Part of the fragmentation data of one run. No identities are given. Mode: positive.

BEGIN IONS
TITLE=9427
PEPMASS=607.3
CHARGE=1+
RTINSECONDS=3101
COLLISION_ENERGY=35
395.2 10
547.3 100
548.3 14
575.2 8
END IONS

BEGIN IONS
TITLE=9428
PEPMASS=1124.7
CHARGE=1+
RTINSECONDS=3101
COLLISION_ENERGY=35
995.6 7
1038.6 4
1065.8 43
1066.6 100
1105.6 7
1106.6 26
END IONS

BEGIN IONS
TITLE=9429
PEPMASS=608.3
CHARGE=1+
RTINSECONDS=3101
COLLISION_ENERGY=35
395.2 9
396.2 6
547.3 100
548.3 77
549.4 6
575.2 7
576.3 5
END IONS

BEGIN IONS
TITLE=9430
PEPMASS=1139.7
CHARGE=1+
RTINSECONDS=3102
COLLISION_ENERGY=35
1010.6 4
1053.6 4
1081.6 100
1121.6 39
END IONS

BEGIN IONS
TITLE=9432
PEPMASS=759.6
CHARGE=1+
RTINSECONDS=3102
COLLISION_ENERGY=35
400.5 45
423.2 8
434.3 14
437.0 18
478.3 48
496.4 100
497.2 24
502.3 50
503.3 40
520.4 45
547.9 50
576.6 19
662.6 44
671.4 5
673.7 14
701.6 7
713.2 16
730.9 10
739.7 5
741.2 20
749.7 17
750.5 26
END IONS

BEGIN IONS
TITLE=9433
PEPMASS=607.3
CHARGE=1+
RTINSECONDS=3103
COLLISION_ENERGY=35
395.2 10
547.3 100
548.3 15
575.3 7
END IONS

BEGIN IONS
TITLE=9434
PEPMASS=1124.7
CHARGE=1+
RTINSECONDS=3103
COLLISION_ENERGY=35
995.6 8
1038.6 4
1065.8 16
1066.6 100
1106.6 28
END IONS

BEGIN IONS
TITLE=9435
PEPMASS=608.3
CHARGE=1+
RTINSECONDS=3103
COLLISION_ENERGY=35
395.2 11
396.2 6
547.3 100
548.3 62
549.3 5
575.2 7
END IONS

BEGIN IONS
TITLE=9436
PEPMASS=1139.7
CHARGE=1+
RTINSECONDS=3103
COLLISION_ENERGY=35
1010.5 5
1081.6 100
1121.6 39
END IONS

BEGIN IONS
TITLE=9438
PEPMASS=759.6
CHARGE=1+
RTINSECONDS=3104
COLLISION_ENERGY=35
237.1 7
295.2 22
303.1 49
304.1 25
313.5 23
317.1 20
375.3 13
386.4 36
443.1 39
477.9 15
478.6 100
479.4 40
496.4 100
497.3 71
501.5 52
502.4 61
503.4 92
521.4 20
548.2 37
553.3 48
584.8 92
615.2 7
649.8 18
653.3 16
713.1 31
731.6 44
741.2 10
743.7 39
END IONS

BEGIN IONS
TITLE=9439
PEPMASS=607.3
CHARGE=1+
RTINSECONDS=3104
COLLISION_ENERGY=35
395.2 13
547.2 100
548.3 15
575.2 6
END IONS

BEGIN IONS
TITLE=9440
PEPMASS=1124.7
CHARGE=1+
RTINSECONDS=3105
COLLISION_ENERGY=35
995.6 8
1038.6 4
1066.5 100
1106.6 27
END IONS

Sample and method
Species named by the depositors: Spinacia oleracea
MS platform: LTQ-FT (Thermo Fisher Scientific)
Sample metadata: organism: Spinacia oleracea; tissue: leaf; cultivar: Kanaji
Dataset: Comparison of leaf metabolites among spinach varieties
